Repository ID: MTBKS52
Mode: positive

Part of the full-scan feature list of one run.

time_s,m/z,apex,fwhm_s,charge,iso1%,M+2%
1040,661.644,4.1e1,9,-,-,-
1040,506.464,2.4e1,3,-,-,-
1040,666.662,5.9e1,4,-,-,-
1040,633.606,5.9e1,15,-,-,-
1040,442.305,5.3e1,6,-,-,-
1040,703.664,4.1e1,4,-,-,-
1040,587.521,3.7e1,13,-,-,-
1040,498.899,3.2e1,15,-,-,-
1040,691.681,3.0e1,3,-,-,-
1040,494.460,2.5e1,5,-,-,-
1040,217.104,2.5e1,19,-,-,-
1040,683.636,2.2e1,3,-,-,-
1040,841.785,2.2e1,3,-,-,-
1040,484.496,2.0e1,5,-,-,-
1040,839.629,1.6e1,3,-,-,-
1041,579.559,5.6e1,11,-,-,-
1041,589.547,3.8e1,6,-,-,-
1041,710.648,3.5e1,5,-,-,-
1041,537.910,3.0e1,9,-,-,-
1041,699.633,2.2e1,3,-,-,-
1041,623.632,5.3e1,5,-,-,-
1041,539.526,2.9e1,5,-,-,-
1041,455.321,2.9e1,4,-,-,-
1041,545.476,2.5e1,3,-,-,-
1041,584.498,2.0e1,4,-,-,-
1042,273.170,5.1e1,20,-,-,-
1042,631.592,4.6e1,9,-,-,-
1042,229.142,4.2e1,15,-,-,-
1042,572.516,3.7e1,9,-,-,-
1042,546.490,3.0e1,5,-,-,-
1042,535.503,2.4e1,5,-,-,-
1042,754.711,2.3e1,8,-,-,-
1042,515.357,1.9e1,7,-,-,-
1042,687.517,1.6e1,2,-,-,-
1042,764.732,1.6e1,5,-,-,-
1042,124.089,1.5e1,11,-,-,-
1042,704.682,5.4e1,4,-,-,-
1042,526.532,4.7e1,5,1,50,-
1042,551.521,4.2e1,4,-,-,-
1042,600.555,4.2e1,4,-,-,-
1042,512.515,3.5e1,8,-,-,-
1042,170.100,1.3e1,4,-,-,-
1043,630.581,6.1e1,3,-,-,-
1043,688.666,5.2e1,5,-,-,-
1043,565.548,5.1e1,13,-,-,-
1043,577.540,4.8e1,8,-,-,-
1043,413.273,4.8e1,9,1,34,-
1043,656.595,4.3e1,6,-,-,-
1043,667.590,2.6e1,4,-,-,-
1043,605.898,2.5e1,22,-,-,-
1043,628.576,4.4e1,4,-,-,-
1043,615.562,3.9e1,6,-,-,-
1043,659.618,3.8e1,3,-,-,-
1043,570.489,3.3e1,4,-,-,-
1043,653.673,3.2e1,15,-,-,-
1043,556.583,3.0e1,10,-,-,-
1043,339.344,2.7e1,6,-,-,-
1043,542.566,2.6e1,3,-,-,-
1043,521.465,2.5e1,7,-,-,-
1043,1022.662,2.4e1,4,-,-,-
1044,560.513,4.6e1,9,-,-,-
1044,677.661,3.4e1,6,-,-,-
1044,546.502,3.2e1,7,-,-,-
1044,685.197,2.9e1,5,-,-,-
1044,681.701,2.8e1,4,-,-,-
1044,686.203,2.6e1,9,-,-,-
1044,531.465,2.3e1,4,-,-,-
1044,514.526,1.8e1,5,-,-,-
1044,554.567,5.7e1,5,-,-,-
1044,567.560,4.0e1,6,-,-,-
1044,684.207,3.9e1,4,-,-,-
1044,732.713,3.7e1,4,-,-,-
1044,730.705,3.5e1,5,-,-,-
1044,583.600,3.4e1,10,-,-,-
1044,665.672,3.4e1,4,-,-,-
1044,534.505,3.3e1,3,-,-,-
1044,304.975,3.2e1,20,-,-,-
1044,687.643,2.7e1,4,-,-,-
1044,685.629,2.2e1,7,-,-,-
1044,301.155,1.7e1,5,-,-,-
1044,663.450,1.3e1,3,-,-,-
1045,678.673,5.7e1,7,-,-,-
1045,575.527,4.6e1,26,-,-,-
1045,553.544,4.3e1,16,-,-,-
1045,584.610,3.3e1,4,-,-,-
1045,616.574,6.0e1,12,-,-,-
1045,617.569,5.6e1,14,-,-,-
1045,597.618,4.5e1,12,-,-,-
1045,600.539,4.4e1,12,-,-,-
1045,637.642,3.7e1,3,-,-,-
1045,643.581,3.3e1,5,-,-,-
1045,533.469,2.9e1,5,-,-,-
1045,186.151,1.8e1,5,-,-,-
1045,507.472,1.7e1,5,-,-,-
1046,647.621,6.0e1,2,-,-,-
1046,684.637,3.3e1,3,-,-,-
1046,699.214,3.0e1,6,-,-,-
1046,710.672,3.0e1,5,-,-,-
1046,547.492,2.9e1,3,-,-,-
1046,506.472,2.7e1,4,-,-,-
1046,182.192,2.6e1,6,-,-,-
1046,527.542,2.0e1,5,-,-,-
1046,456.311,1.7e1,6,-,-,-
1046,712.231,1.7e1,5,-,-,-
1046,812.822,1.4e1,4,-,-,-
1046,628.567,4.9e1,4,-,-,-
1046,597.606,3.5e1,12,-,-,-
1046,566.896,3.4e1,5,-,-,-
1046,559.487,2.3e1,4,-,-,-
1047,548.512,5.9e1,15,-,-,-
1047,551.532,3.8e1,10,-,-,-
1047,487.353,3.8e1,6,-,-,-
1047,691.700,3.0e1,6,-,-,-
1047,427.305,2.6e1,4,-,-,-
1047,217.103,2.1e1,3,-,-,-
1047,690.678,5.5e1,12,-,-,-
1047,619.588,4.9e1,4,-,-,-
1047,655.587,3.4e1,5,-,-,-
1047,758.742,2.3e1,11,-,-,-
1047,506.458,2.2e1,4,-,-,-
1047,725.675,1.7e1,6,-,-,-
1048,619.598,5.2e1,7,-,-,-
1048,633.615,4.8e1,5,-,-,-
1048,589.539,4.6e1,4,-,-,-
1048,645.591,4.5e1,4,-,-,-
1048,510.496,4.3e1,5,-,-,-
1048,573.510,3.6e1,11,-,-,-
1048,629.579,3.6e1,10,-,-,-
1048,613.551,3.0e1,3,-,-,-
1048,528.550,2.6e1,6,-,-,-
1048,521.482,2.5e1,5,-,-,-
1048,511.501,2.4e1,6,-,-,-
1048,685.205,2.4e1,4,-,-,-
1048,721.724,2.2e1,3,-,-,-
1048,433.335,2.1e1,9,-,-,-
1048,500.517,1.7e1,5,-,-,-
1048,495.456,1.7e1,5,-,-,-
1048,301.160,1.5e1,9,-,-,-
1048,649.633,5.0e1,8,-,-,-
1048,572.506,3.8e1,13,-,-,-
1048,611.625,3.7e1,9,-,-,-
1048,1221.744,1.7e1,4,-,-,-
1048,529.544,1.3e1,6,-,-,-
1049,631.583,4.7e1,11,-,-,-
1049,614.561,4.7e1,8,-,-,-
1049,668.631,4.4e1,5,-,-,-
1049,469.925,3.7e1,3,-,-,-
1049,669.628,3.6e1,4,-,-,-
1049,601.536,3.5e1,8,-,-,-
1049,539.537,3.4e1,8,-,-,-
1049,695.670,3.1e1,4,-,-,-
1049,523.503,2.7e1,9,-,-,-
1049,569.859,2.0e1,3,-,-,-
1049,497.481,1.5e1,6,-,-,-
1049,574.529,5.1e1,17,-,-,-
1049,563.524,5.0e1,8,-,-,-
1049,657.606,3.3e1,4,-,-,-
1049,627.560,3.2e1,8,-,-,-
1049,399.303,2.9e1,5,-,-,-
1049,546.506,2.9e1,3,-,-,-
1049,741.867,2.5e1,6,-,-,-
1049,611.513,2.4e1,4,-,-,-
1049,514.520,2.0e1,6,-,-,-
1049,504.459,1.3e1,3,-,-,-
1050,658.622,6.1e1,19,-,-,-
1050,455.309,3.4e1,6,-,-,-
1050,532.482,2.8e1,8,-,-,-
1050,537.917,2.6e1,10,-,-,-
1050,487.364,2.5e1,9,-,-,-
1050,541.555,2.3e1,5,-,-,-
1050,774.790,1.7e1,7,-,-,-
1050,468.453,1.4e1,7,-,-,-
1050,588.542,5.3e1,19,-,-,-
1050,659.618,4.5e1,9,-,-,-
1050,642.589,4.4e1,6,-,-,-
1050,656.596,4.3e1,15,-,-,-
1050,560.508,4.2e1,9,-,-,-
1050,563.534,3.4e1,4,-,-,-
1050,484.485,2.4e1,8,-,-,-
1050,326.875,2.3e1,8,-,-,-
1050,365.882,1.6e1,2,-,-,-
1051,651.656,4.2e1,4,-,-,-
1051,508.483,2.9e1,9,-,-,-
1051,536.513,6.0e1,28,-,-,-
1051,589.533,4.5e1,3,-,-,-
1051,628.570,4.4e1,5,-,-,-
1051,615.560,3.1e1,7,-,-,-
1051,728.713,2.7e1,3,-,-,-
1051,482.459,2.2e1,7,-,-,-
1052,672.637,5.8e1,24,-,-,-
1052,704.699,4.8e1,4,-,-,-
1052,571.495,3.2e1,2,-,-,-
1052,746.743,2.5e1,8,-,-,-
1052,339.350,1.7e1,3,-,-,-
1052,605.569,5.7e1,5,-,-,-
1052,661.637,4.1e1,4,-,-,-
1052,215.129,3.9e1,17,-,-,-
1052,655.597,3.6e1,3,-,-,-
1052,492.451,2.0e1,4,-,-,-
1052,508.941,1.8e1,5,-,-,-
1052,102.092,1.7e1,9,-,-,-
1052,504.451,1.5e1,4,-,-,-
1052,393.297,1.3e1,4,-,-,-
1053,647.620,4.4e1,5,-,-,-
1053,714.680,4.0e1,7,-,-,-
1053,526.532,3.9e1,11,-,-,-
1053,560.519,3.6e1,4,-,-,-
1053,736.774,1.9e1,4,-,-,-
1053,616.579,5.4e1,4,-,-,-
1053,524.511,5.2e1,14,-,-,-
1053,548.518,5.2e1,4,-,-,-
1053,706.709,4.6e1,3,-,-,-
1053,643.582,3.7e1,11,-,-,-
1053,673.638,3.3e1,10,-,-,-
1053,587.528,3.3e1,9,-,-,-
1053,572.517,3.2e1,9,-,-,-
1053,689.683,2.7e1,5,-,-,-
1053,217.103,2.4e1,6,-,-,-
1053,713.670,2.4e1,5,-,-,-
1054,633.606,5.5e1,10,-,-,-
1054,540.541,4.6e1,8,-,-,-
1054,182.192,3.6e1,10,-,-,-
1054,691.691,2.9e1,5,-,-,-
1054,535.503,2.7e1,6,-,-,-
1054,259.146,1.6e1,5,-,-,-
1054,690.670,6.1e1,13,-,-,-
1054,686.640,4.6e1,5,-,-,-
1054,579.567,4.4e1,7,-,-,-
1054,546.492,3.1e1,8,-,-,-
1054,525.517,2.9e1,15,-,-,-
1054,570.596,2.4e1,7,-,-,-
1054,506.475,2.1e1,6,-,-,-
1054,427.300,1.9e1,5,-,-,-
1054,805.748,1.3e1,5,-,-,-
1055,201.234,4.7e1,3,-,-,-
1055,600.548,4.7e1,5,-,-,-
1055,537.512,3.2e1,5,-,-,-
1055,112.087,2.6e1,6,-,-,-
1055,496.480,2.6e1,5,-,-,-
1055,663.656,4.0e1,12,-,-,-
1055,229.142,3.5e1,14,-,-,-
1055,773.804,3.2e1,5,-,-,-
1055,587.521,3.0e1,6,-,-,-
1055,326.880,2.8e1,5,-,-,-
1055,714.695,2.7e1,5,-,-,-
1055,484.478,1.6e1,4,-,-,-
1056,102.128,3.9e1,22,-,-,-
1056,651.649,3.7e1,3,-,-,-
1056,443.335,3.2e1,6,-,-,-
1056,718.715,3.0e1,5,-,-,-
1056,598.521,2.2e1,5,-,-,-
1056,355.281,2.1e1,5,-,-,-
1056,617.577,5.2e1,7,-,-,-
1056,576.918,1.6e1,7,-,-,-
1057,1022.647,4.4e1,16,-,-,-
1057,586.524,3.2e1,5,-,-,-
1057,841.792,3.2e1,15,-,-,-
1057,512.516,2.8e1,3,-,-,-
1057,705.834,2.0e1,7,-,-,-
1057,548.518,4.2e1,8,-,-,-
1057,637.648,3.6e1,3,-,-,-
1057,597.611,3.0e1,5,-,-,-
1057,197.976,2.3e1,5,-,-,-
1057,637.535,2.3e1,3,-,-,-
1057,541.553,1.9e1,8,-,-,-
1057,1007.761,1.7e1,5,-,-,-
1057,145.986,1.6e1,4,-,-,-
1058,647.620,3.8e1,4,-,-,-
1058,696.661,3.6e1,5,-,-,-
1058,431.918,1.5e1,3,-,-,-
1058,797.154,5.8e1,3,-,-,-
1058,401.935,5.6e1,17,-,-,-
1058,798.167,5.1e1,3,-,-,-
1058,471.098,3.3e1,3,-,-,-
1058,659.626,2.7e1,11,-,-,-
1058,1242.686,2.4e1,6,-,-,-
1059,616.562,5.9e1,3,-,-,-
1059,938.758,5.4e1,11,-,-,-
1059,537.906,5.2e1,10,-,-,-
1059,589.539,3.8e1,8,-,-,-
1059,1181.748,2.6e1,6,-,-,-
1059,787.816,2.2e1,4,-,-,-
1059,1618.623,1.7e1,4,-,-,-
1059,1074.738,4.5e1,6,-,-,-
1059,945.839,4.4e1,7,-,-,-
1059,665.666,3.3e1,7,-,-,-
1059,553.541,3.3e1,6,-,-,-
1059,1210.719,3.0e1,10,-,-,-
1059,215.125,2.9e1,9,-,-,-
1060,673.884,6.0e1,11,-,-,-
1060,609.611,4.8e1,8,-,-,-
1060,710.665,4.4e1,5,-,-,-
1060,640.573,3.7e1,4,-,-,-
1060,675.649,3.5e1,5,-,-,-
1060,1149.787,3.0e1,5,-,-,-
1060,1382.714,2.7e1,3,-,-,-
1060,535.498,2.5e1,8,-,-,-
1060,1110.791,5.7e1,8,-,-,-
1060,877.838,5.2e1,9,-,-,-
1060,1006.754,4.9e1,11,-,-,-
1060,628.570,4.1e1,4,-,-,-
1060,570.586,3.0e1,7,-,-,-
1060,1285.752,2.9e1,5,-,-,-
1060,1450.704,2.5e1,4,-,-,-
1060,653.674,2.5e1,5,-,-,-
1060,498.510,2.2e1,6,-,-,-
1060,294.943,2.1e1,9,-,-,-
1060,780.891,1.8e1,4,-,-,-
1060,970.722,1.7e1,6,-,-,-
1060,660.811,1.4e1,4,-,-,-
1061,877.852,5.7e1,7,-,-,-
1061,728.694,4.1e1,4,-,-,-
1061,773.797,2.7e1,3,-,-,-
1061,532.479,2.4e1,9,-,-,-
1061,521.485,2.2e1,3,-,-,-
1061,542.566,2.0e1,3,-,-,-
1061,582.862,1.9e1,5,-,-,-
1061,940.801,1.7e1,3,-,-,-
1061,564.544,5.9e1,3,-,-,-
1061,1022.663,5.7e1,7,-,-,-
1061,605.571,5.6e1,9,-,-,-
1061,674.642,5.6e1,7,-,-,-
1061,643.592,4.0e1,11,-,-,-
1061,1081.812,3.8e1,10,-,-,-
1061,1142.724,3.6e1,6,-,-,-
1061,599.530,3.5e1,7,-,-,-
1061,573.507,3.0e1,7,-,-,-
1061,909.790,2.9e1,3,-,-,-
1062,644.608,6.1e1,6,-,-,-
1062,1178.773,5.6e1,8,-,-,-
1062,945.828,4.9e1,8,-,-,-
1062,822.525,4.8e1,6,-,-,-
1062,1221.755,4.5e1,10,-,-,-
1062,716.696,3.0e1,3,-,-,-
1062,1149.808,3.0e1,4,-,-,-
1062,1385.718,2.1e1,6,-,-,-
1062,748.777,2.0e1,3,-,-,-
1062,544.476,1.9e1,5,-,-,-
1062,984.836,1.5e1,3,-,-,-
1062,809.861,5.8e1,11,-,-,-
1062,666.818,4.8e1,5,-,-,-
1062,642.587,4.3e1,13,-,-,-
1062,524.504,3.9e1,6,-,-,-
1062,703.858,2.6e1,6,-,-,-
1063,605.899,6.0e1,13,-,-,-
1063,718.695,3.8e1,5,-,-,-
1063,1314.750,3.2e1,5,-,-,-
1063,217.106,1.9e1,10,-,-,-
1063,1126.770,1.5e1,3,-,-,-
1063,576.540,5.7e1,12,-,-,-
1063,590.555,5.4e1,7,-,-,-
1063,637.633,4.6e1,12,-,-,-
1063,446.885,2.6e1,7,-,-,-
1063,1111.784,2.3e1,8,-,-,-
1063,780.865,2.2e1,6,-,-,-
1063,528.546,1.8e1,3,-,-,-
1064,538.527,5.3e1,9,-,-,-
1064,615.552,3.9e1,9,-,-,-
1064,563.525,3.8e1,13,-,-,-
1064,698.655,3.1e1,6,-,-,-
1064,639.669,3.0e1,10,-,-,-
1064,714.694,2.8e1,3,-,-,-
1064,518.463,2.6e1,7,-,-,-
1064,758.717,2.5e1,3,-,-,-
1064,1158.728,1.3e1,3,-,-,-
1064,554.557,5.5e1,4,-,-,-
1064,595.596,4.5e1,8,-,-,-
1064,441.298,4.2e1,4,-,-,-
1064,539.538,3.3e1,5,-,-,-
1064,242.925,2.6e1,8,-,-,-
1064,1181.715,1.6e1,3,-,-,-
1064,1220.739,1.3e1,5,-,-,-
1065,619.592,5.5e1,16,-,-,-
1065,672.629,5.3e1,7,-,-,-
1065,656.612,4.4e1,5,-,-,-
1065,614.554,4.1e1,4,-,-,-
1065,520.482,2.7e1,3,-,-,-
1065,598.827,2.1e1,3,-,-,-
1065,848.869,1.9e1,3,-,-,-
1065,197.978,1.6e1,4,-,-,-
1065,591.555,5.2e1,6,-,-,-
1065,802.791,5.1e1,4,-,-,-
1065,635.622,4.7e1,4,-,-,-
1065,672.642,4.1e1,10,-,-,-
1065,682.623,3.9e1,8,-,-,-
1065,601.547,3.5e1,7,-,-,-
1065,549.508,3.4e1,8,-,-,-
1065,338.344,3.1e1,4,-,-,-
1065,742.712,2.8e1,6,-,-,-
1065,559.492,2.7e1,6,-,-,-
1065,507.468,1.7e1,5,-,-,-
1065,736.789,1.4e1,4,-,-,-
1066,548.511,4.9e1,6,-,-,-
1066,601.540,4.7e1,4,-,-,-
1066,524.510,4.0e1,6,-,-,-
1066,551.529,3.8e1,2,-,-,-
1066,533.472,3.2e1,4,-,-,-
1066,546.505,2.7e1,5,-,-,-
1066,584.515,2.7e1,7,-,-,-
1066,740.690,2.3e1,8,-,-,-
